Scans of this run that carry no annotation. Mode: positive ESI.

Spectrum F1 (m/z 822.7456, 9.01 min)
strong (>30%): 523.4426 549.4667 563.4760
medium (5-30%): 535.4702 548.4753 550.4894 551.4682 577.4852 577.5170 599.5054

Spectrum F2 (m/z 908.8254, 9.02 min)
strong (>30%): 577.5189 579.5322 589.4811 591.4932 617.5104 635.5238 857.7540 873.7542
medium (5-30%): 891.7247 891.7630

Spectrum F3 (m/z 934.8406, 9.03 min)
strong (>30%): 934.8280
medium (5-30%): 88.1140 605.5523 615.4979 617.5165 899.7633
weak (<5%): 603.5333 635.5195 775.6453 917.7745

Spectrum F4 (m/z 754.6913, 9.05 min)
strong (>30%): 88.1134 523.4705 754.6870
medium (5-30%): 495.4371
weak (<5%): 481.3948 551.4977 577.5164 737.6174

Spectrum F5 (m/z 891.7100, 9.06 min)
strong (>30%): 856.7447
medium (5-30%): 573.4885 574.4925 575.5035 576.5073 599.5044 600.5079 601.5201 602.5232
weak (<5%): 838.7379

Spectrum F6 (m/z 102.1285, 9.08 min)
strong (>30%): 60.0482 102.1297
medium (5-30%): 58.0684 60.0855 74.0996
weak (<5%): 72.0830

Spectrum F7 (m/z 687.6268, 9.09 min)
strong (>30%): 412.3500 413.3523 414.3578 554.5125 687.6204
medium (5-30%): 411.3452 526.4815 552.4993 553.5082
weak (<5%): 441.3983

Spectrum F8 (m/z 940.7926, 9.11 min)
strong (>30%): 905.7577 940.7866
medium (5-30%): 575.5035 601.5184 623.5009 625.5186 649.5176 923.7607
weak (<5%): 603.5303 887.7498

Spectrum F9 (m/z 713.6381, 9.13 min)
strong (>30%): 439.3681 580.5273 713.6374
medium (5-30%): 412.3472 413.3541 414.3545 438.3658 440.3688 578.5182 579.5229

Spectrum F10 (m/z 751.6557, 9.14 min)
strong (>30%): 751.6537
medium (5-30%): 59.0641
weak (<5%): 476.3733 548.4716 551.5035 552.4967 576.4986 577.5072 715.6077 749.2487

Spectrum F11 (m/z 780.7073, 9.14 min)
strong (>30%): 88.1135 780.7046
medium (5-30%): 521.4528 523.4711 549.4873 577.5184
weak (<5%): 495.4354 507.4030 551.4954

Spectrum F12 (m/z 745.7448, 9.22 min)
strong (>30%): 88.1123 491.4015 545.4570 573.4805 727.6314 745.7393
medium (5-30%): 465.3931 489.3907 517.4281 547.4781

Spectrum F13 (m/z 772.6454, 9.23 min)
strong (>30%): 549.4844 772.6397
medium (5-30%): 499.3783 501.3956 527.4113
weak (<5%): 161.1317 465.3910 473.3678 489.3951 501.3741

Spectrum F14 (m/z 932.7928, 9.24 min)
strong (>30%): 932.8006
medium (5-30%): 599.4999 603.5331 605.5466 615.4985 631.4923 633.5074 879.7457 881.7562 897.7506

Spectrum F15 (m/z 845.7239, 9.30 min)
strong (>30%): 589.4792 845.7201
medium (5-30%): 277.2176 551.5016
weak (<5%): 74.0988 179.1427 548.4774 563.4822 577.5232 591.4959

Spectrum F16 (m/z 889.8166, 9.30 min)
strong (>30%): 575.5040 576.5065 589.4826 590.4863 591.4988 592.5013 602.5234 615.4986 616.5014 872.7414

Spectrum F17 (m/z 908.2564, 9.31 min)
strong (>30%): 908.2626
medium (5-30%): 429.0863 431.0912 577.5263 578.5238 590.5199 601.5154 602.5192 603.5389 872.7702

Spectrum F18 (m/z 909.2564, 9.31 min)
strong (>30%): 575.5022 577.5181 601.5206 617.5180 909.2597
medium (5-30%): 313.2736 591.4976 599.4996 857.7554 873.7612

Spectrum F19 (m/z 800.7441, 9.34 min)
strong (>30%): 782.7360 800.7476
medium (5-30%): 262.2532 264.2684 479.4068 500.4866 502.4977 577.5142 599.5033 783.6564

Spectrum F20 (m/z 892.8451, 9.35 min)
strong (>30%): 575.5031 577.5183 601.5184 857.7581
medium (5-30%): 603.5345 619.5262 839.7492 875.7692
weak (<5%): 573.4902 593.5086

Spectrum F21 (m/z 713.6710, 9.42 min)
strong (>30%): 439.3774 440.3818 468.4135 496.4444 524.4755 552.5063
medium (5-30%): 467.4084 495.4398 523.4738 551.5026

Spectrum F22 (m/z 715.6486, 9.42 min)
strong (>30%): 441.3838 715.6492
medium (5-30%): 440.3818 442.3915 469.4133 470.4175 497.4459 498.4496 553.5129 554.5090

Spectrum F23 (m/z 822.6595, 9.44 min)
strong (>30%): 102.1279 822.6605
medium (5-30%): 523.4805 549.4847 551.4990 577.5065
weak (<5%): 549.5136 575.4966 575.5125 820.1270

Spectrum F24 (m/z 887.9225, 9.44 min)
strong (>30%): 574.4872 575.4966 576.5025 588.4684 590.4820 602.5203 614.4879 616.5031 870.7230
medium (5-30%): 573.4846

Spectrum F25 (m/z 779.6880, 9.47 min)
strong (>30%): 779.6862
medium (5-30%): 59.0623 467.4087 493.4178 519.4371 547.4680 552.5126 575.5047 577.5099 744.6254

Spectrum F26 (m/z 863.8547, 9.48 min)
strong (>30%): 550.4922 552.5041 578.5242 589.4821 590.4823 846.7261
medium (5-30%): 116.1434 549.4857 564.4693 577.5169

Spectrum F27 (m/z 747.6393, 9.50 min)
strong (>30%): 747.6465
medium (5-30%): 465.3965 467.4109 491.4043 493.4146 547.4701 549.4864 577.5352
weak (<5%): 519.4531 521.4572

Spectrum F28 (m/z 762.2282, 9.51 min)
strong (>30%): 577.5193
medium (5-30%): 519.4354

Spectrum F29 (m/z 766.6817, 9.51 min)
strong (>30%): 492.4121 493.4160 577.5093 766.6803
medium (5-30%): 467.4037 468.4126 469.4162 521.4473 549.4791 576.5056

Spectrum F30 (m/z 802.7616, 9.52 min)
strong (>30%): 503.4080 505.4276 507.4415 522.5244 529.4197 578.5208 579.5260 601.5190 784.7526 785.6659

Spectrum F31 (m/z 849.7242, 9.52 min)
strong (>30%): 102.1285 550.4783 576.5073 577.5167 578.5217
medium (5-30%): 103.1326 549.4896 552.4988 575.5049 595.4628

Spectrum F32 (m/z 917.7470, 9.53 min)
strong (>30%): 604.5387 617.5146 618.5174 900.7725
medium (5-30%): 601.5189 602.5234 603.5358 616.5030 619.5303 620.5336

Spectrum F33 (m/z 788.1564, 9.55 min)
strong (>30%): 490.5064 770.7283
medium (5-30%): 264.2653 517.4167 603.5494

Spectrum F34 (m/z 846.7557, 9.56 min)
strong (>30%): 549.4878 550.4885 589.4815 590.4863 592.5009
medium (5-30%): 74.0986 279.2297 591.4979 618.5232 829.7766

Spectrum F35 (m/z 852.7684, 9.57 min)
strong (>30%): 507.4368 537.4892 551.4902 565.4883 579.5008 835.6851
medium (5-30%): 547.4666 552.5064 593.5173 607.4769

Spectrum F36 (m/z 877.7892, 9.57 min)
strong (>30%): 577.5189 603.5337 877.7877
medium (5-30%): 575.5018 578.5223 604.5323 605.5523 795.6561 859.7747 860.7443

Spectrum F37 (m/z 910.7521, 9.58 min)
strong (>30%): 910.7596
medium (5-30%): 575.5060 579.5305 599.5054 601.5103 893.7226
weak (<5%): 88.1139 603.5351 619.5284 625.5232

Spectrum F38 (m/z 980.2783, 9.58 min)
strong (>30%): 980.2775
medium (5-30%): 281.0502 355.0721 429.0927 503.1103
weak (<5%): 221.0863 341.0137 369.1256 415.0310 617.5107

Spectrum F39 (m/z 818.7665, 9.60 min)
strong (>30%): 519.4371 520.4438 521.4475 522.4593 523.4627 546.4599 547.4629 600.5065 601.5100 801.6861

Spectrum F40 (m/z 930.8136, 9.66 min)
strong (>30%): 631.5278 930.8098
medium (5-30%): 601.5229 603.5312 617.5273 633.5440 913.7800
weak (<5%): 615.5391 848.6857 895.7527

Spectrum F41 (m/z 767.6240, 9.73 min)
strong (>30%): 467.4092 468.4131 493.4248 494.4284 496.4435 521.4558 522.4591 549.4872 550.4904 578.5221

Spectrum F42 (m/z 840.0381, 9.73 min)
strong (>30%): 88.1132 578.5167 579.5231 580.5292
medium (5-30%): 89.1169 116.1437 552.5047 565.4738 566.4859 577.5206

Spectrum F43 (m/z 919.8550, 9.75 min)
strong (>30%): 600.5049 604.5368 606.5532 618.5161 619.5278 620.5320 902.7626
medium (5-30%): 598.4903 617.5128 622.4889

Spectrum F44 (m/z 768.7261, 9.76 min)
strong (>30%): 468.4134 469.4155 494.4277 495.4321 496.4431 522.4592 523.4627 550.4908 551.4954 579.5250

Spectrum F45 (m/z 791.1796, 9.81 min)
strong (>30%): 491.4083 493.4277 520.4858 521.4407 523.4879 534.5237 547.4717 573.4807 575.5008 773.7573

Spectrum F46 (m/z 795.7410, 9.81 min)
strong (>30%): 496.4395 497.4457 498.4488 520.4417 521.4451 522.4504 549.4785 550.4822 577.5076 578.5132

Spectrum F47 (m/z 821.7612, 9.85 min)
strong (>30%): 521.4501 522.4575 523.4640 524.4672 547.4635 548.4684 549.4786 550.4826 575.4952 576.5012

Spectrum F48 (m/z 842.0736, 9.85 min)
strong (>30%): 495.4508 523.4675 552.5092 567.5188 575.5219 601.5256 824.7657
medium (5-30%): 545.4456 573.4907

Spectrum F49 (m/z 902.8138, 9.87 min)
strong (>30%): 902.8098
medium (5-30%): 102.1287 603.5340
weak (<5%): 74.0993 601.5129 605.5443 618.5133 884.8506 885.6795 885.7061

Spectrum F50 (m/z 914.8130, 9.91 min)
strong (>30%): 603.5330 914.8067
medium (5-30%): 88.1132 897.7532
weak (<5%): 339.2900 577.5162 601.5150 615.5004

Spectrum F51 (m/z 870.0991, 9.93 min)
strong (>30%): 523.4695 524.4750 573.4858 575.5020 596.4764 597.4876 599.5034 624.5072 852.7154 853.7272

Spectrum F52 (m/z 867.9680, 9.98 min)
strong (>30%): 88.1134 89.1160 116.1466
medium (5-30%): 552.4956 578.5234 579.5202 580.5395 594.5240 599.5072 850.7642

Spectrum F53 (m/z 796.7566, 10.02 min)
strong (>30%): 496.4442 497.4464 522.4586 523.4631 524.4740 525.4788 550.4901 551.4939 579.5236
medium (5-30%): 521.4554

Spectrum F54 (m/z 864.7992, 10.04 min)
strong (>30%): 864.7888
medium (5-30%): 88.1127
weak (<5%): 547.4660 548.4774 551.5006 573.4783 577.5234 605.5436 804.7292 847.7399

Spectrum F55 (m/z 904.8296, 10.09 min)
strong (>30%): 904.8248
medium (5-30%): 102.1293
weak (<5%): 74.0960 88.1139 591.5646 600.5079 603.5344 605.5587 627.5144 887.7268

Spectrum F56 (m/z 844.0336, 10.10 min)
strong (>30%): 544.5250 546.5582
medium (5-30%): 575.5116 602.5294

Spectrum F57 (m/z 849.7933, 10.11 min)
strong (>30%): 549.4800 550.4877 551.4930 552.4966 574.4892 575.4945 576.5001 577.5089 578.5128
medium (5-30%): 832.7326

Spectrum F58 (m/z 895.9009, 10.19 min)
strong (>30%): 88.1141 116.1437 878.7510
medium (5-30%): 89.1156 535.4852 549.4979 575.5091 577.5262 600.5114 622.5460

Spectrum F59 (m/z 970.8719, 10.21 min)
strong (>30%): 970.8707
medium (5-30%): 88.1138 116.1442
weak (<5%): 89.1158 102.1272 603.5276 671.4471 845.5575

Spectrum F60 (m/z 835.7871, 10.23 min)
strong (>30%): 536.4750 537.4872 538.4899 561.4880 562.4902 564.5043 575.5027 576.5066
medium (5-30%): 535.4733 550.4904

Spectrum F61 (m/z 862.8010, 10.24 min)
strong (>30%): 562.4878 563.4942 564.5057 565.5066 576.5062 577.5055 588.5051 589.5067 602.5207 603.5219

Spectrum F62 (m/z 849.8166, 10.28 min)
strong (>30%): 549.4865 550.4898 575.5021 576.5050 577.5177 578.5204
medium (5-30%): 551.5024 552.5066 603.5336 604.5374

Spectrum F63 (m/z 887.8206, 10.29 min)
strong (>30%): 587.5035 588.5048 589.5181 590.5212 601.5172 602.5218 870.7595
medium (5-30%): 592.5391 599.5022 600.5070

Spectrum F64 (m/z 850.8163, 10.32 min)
strong (>30%): 550.4914 551.4950 576.5068 577.5110 578.5219 579.5257
medium (5-30%): 549.4875 552.5061 553.5104 575.5040

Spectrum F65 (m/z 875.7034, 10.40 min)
strong (>30%): 575.5029 576.5056 577.5180 578.5208 601.5182 602.5214
medium (5-30%): 603.5339 604.5367 858.7614
weak (<5%): 263.2375

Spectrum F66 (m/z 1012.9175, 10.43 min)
strong (>30%): 130.1585
medium (5-30%): 102.1269 935.6795

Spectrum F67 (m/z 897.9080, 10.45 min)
strong (>30%): 563.5079 576.5230 577.5310 589.5238 599.5078 601.5095 603.5359 613.6194 614.6372
medium (5-30%): 615.6193

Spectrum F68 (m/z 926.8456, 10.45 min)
strong (>30%): 601.5186 603.5338 627.5338 629.5496 909.7891
medium (5-30%): 577.5178 599.5032 631.5641 653.5494 891.7775

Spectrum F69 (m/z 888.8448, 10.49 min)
strong (>30%): 589.5180 591.5333 601.5182 603.5339
medium (5-30%): 575.5027 615.5327 871.7743
weak (<5%): 577.5195 587.5010 617.5506

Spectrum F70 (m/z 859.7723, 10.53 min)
strong (>30%): 577.5195 603.5337 859.7680
medium (5-30%): 562.5153 601.5028
weak (<5%): 265.2500 561.5273 575.4931 579.5293 841.7621

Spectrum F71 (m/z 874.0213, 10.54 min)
strong (>30%): 573.4876 575.5045 576.5035 600.5080
medium (5-30%): 574.4938 577.5057 577.5332 578.5120 599.5022 856.7423

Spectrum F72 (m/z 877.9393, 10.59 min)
strong (>30%): 577.5159 578.5196 603.5320 604.5355
medium (5-30%): 575.5025 576.5064 580.5352 606.5509 860.7767
weak (<5%): 265.2528

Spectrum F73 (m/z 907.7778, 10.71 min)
strong (>30%): 605.5404 606.5487 607.5547 608.5572
medium (5-30%): 578.5206 579.5237 580.5304 604.5331 633.5699 634.5723

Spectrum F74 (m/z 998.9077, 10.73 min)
strong (>30%): 998.9017
medium (5-30%): 88.1136 981.8141 981.8539

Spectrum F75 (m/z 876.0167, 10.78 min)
strong (>30%): 575.5008 576.5035 577.5168 578.5215 601.5143 602.5225
medium (5-30%): 603.5362 604.5377 858.7618
weak (<5%): 872.9713

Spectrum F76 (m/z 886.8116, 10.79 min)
strong (>30%): 587.5396 589.5527 869.7911 886.8133
medium (5-30%): 537.5172 591.5665 599.4975 601.5148 613.5554 627.5353

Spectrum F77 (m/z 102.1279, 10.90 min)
strong (>30%): 102.1298
medium (5-30%): 58.0684 60.0487 60.0843 72.0840 74.0992
weak (<5%): 57.0736 73.0918

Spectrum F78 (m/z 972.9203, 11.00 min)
strong (>30%): 601.5150 603.5337 673.6108 675.6258
medium (5-30%): 955.8643
weak (<5%): 600.5063 671.5944 672.5969 674.6165 699.6317

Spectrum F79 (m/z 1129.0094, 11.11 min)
strong (>30%): 855.7432 1129.0105
medium (5-30%): 573.4881 575.5038 577.5186 599.5026 601.5161 603.5332 829.7294 857.7590

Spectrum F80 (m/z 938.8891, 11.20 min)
strong (>30%): 938.8932
medium (5-30%): 580.5308 607.5610 608.5602 635.5864 636.5929 637.5968 638.6078 664.6237 665.6257

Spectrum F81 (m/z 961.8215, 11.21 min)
strong (>30%): 603.5333 604.5369 661.6109 662.6139
medium (5-30%): 576.5062 578.5225 632.5686 634.5845 660.6002 688.6319

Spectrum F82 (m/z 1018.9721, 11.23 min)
strong (>30%): 1018.9666
medium (5-30%): 102.1287 761.7563 762.7609
weak (<5%): 74.0982 653.5603 673.6431 719.6360 760.7504 1001.9363

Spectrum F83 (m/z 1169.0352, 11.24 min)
strong (>30%): 1169.0350
medium (5-30%): 601.5144 615.5320 869.7535 881.7556 895.7758
weak (<5%): 577.5188 587.5063 599.5012 613.5158

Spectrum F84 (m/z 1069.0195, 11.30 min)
strong (>30%): 786.7632 1069.0123
medium (5-30%): 784.7518 812.7808
weak (<5%): 504.5136 522.5254 788.7850 804.7833 814.7961 840.8119

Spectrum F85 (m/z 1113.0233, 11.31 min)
strong (>30%): 1096.0419
medium (5-30%): 549.4885 573.4892 575.5049 601.5189 813.7908 815.8090 839.7990 841.8268 855.7487

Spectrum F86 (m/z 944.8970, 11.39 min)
strong (>30%): 645.6182 647.6340 671.6318 944.8892
medium (5-30%): 88.1138 575.5004 601.5204 673.6502 927.8710
weak (<5%): 603.5307

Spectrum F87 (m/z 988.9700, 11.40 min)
strong (>30%): 603.5354 605.5508 687.6285 689.6432
medium (5-30%): 577.5193 631.5656 633.5822 661.6133 715.6599 971.9004

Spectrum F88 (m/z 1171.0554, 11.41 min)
strong (>30%): 1171.0505
medium (5-30%): 577.5159 601.5142 603.5354 605.5488 615.5339 689.6446 871.7791 883.7644 897.7842

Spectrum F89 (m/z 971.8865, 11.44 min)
strong (>30%): 671.6325 672.6358 673.6475 674.6488 954.8917
medium (5-30%): 601.5187 602.5248 603.5280 689.6401 698.6567

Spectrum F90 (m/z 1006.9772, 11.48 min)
strong (>30%): 1006.9631
medium (5-30%): 88.1129
weak (<5%): 601.5343 661.6465 706.6661 724.6152 749.6079 848.7836 989.8983

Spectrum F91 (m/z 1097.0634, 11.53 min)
strong (>30%): 814.7978 840.8142 842.8256 868.8454
medium (5-30%): 586.5902 756.7251 784.7547 812.7869 816.8157 832.8152

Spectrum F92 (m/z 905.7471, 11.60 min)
strong (>30%): 603.5328 604.5370 605.5460 606.5517 905.7531
medium (5-30%): 577.5204 578.5203 632.5707
weak (<5%): 631.5648 888.8040

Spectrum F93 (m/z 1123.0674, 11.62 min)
strong (>30%): 782.7424 840.8076 842.8298 866.8333 868.8293 1123.0667
medium (5-30%): 754.6968 866.7978 868.8711 879.7563

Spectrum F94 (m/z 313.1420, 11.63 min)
strong (>30%): 91.0554 149.0218 313.1440
weak (<5%): 205.0932

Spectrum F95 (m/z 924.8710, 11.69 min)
strong (>30%): 577.5168 601.5118 603.5308 625.5209 625.6057 627.5373 651.5330 651.6089 907.7751
medium (5-30%): 575.5104

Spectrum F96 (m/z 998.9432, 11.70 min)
strong (>30%): 699.6667 701.6790 981.9120
medium (5-30%): 601.5173 603.5477 629.5410 671.6218 673.6401 699.6152 715.6805

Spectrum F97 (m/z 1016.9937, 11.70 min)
strong (>30%): 603.5356 631.5674 689.6448 717.6752
medium (5-30%): 577.5196 605.5504 633.5811 687.6288 715.6609 743.6918

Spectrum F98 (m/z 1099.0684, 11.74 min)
strong (>30%): 842.8307 1099.0574
medium (5-30%): 814.8054 816.8168 870.8626
weak (<5%): 786.7744 832.8303 834.8214 844.8381 844.8754

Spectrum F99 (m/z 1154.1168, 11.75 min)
strong (>30%): 854.8272 856.8412 870.8386 880.8400 1137.0972
medium (5-30%): 871.8608 872.8740 882.8593 995.8835 995.9116

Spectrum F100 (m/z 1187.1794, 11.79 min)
strong (>30%): 601.5161 603.5363 605.5500 633.5810 885.7899 913.8162
medium (5-30%): 575.5071 607.5663 629.5605 631.5639

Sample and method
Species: Homo sapiens
Treatment: vehicle control (untreated)
Material: white adipose tissue
Method: positive ion mode
Data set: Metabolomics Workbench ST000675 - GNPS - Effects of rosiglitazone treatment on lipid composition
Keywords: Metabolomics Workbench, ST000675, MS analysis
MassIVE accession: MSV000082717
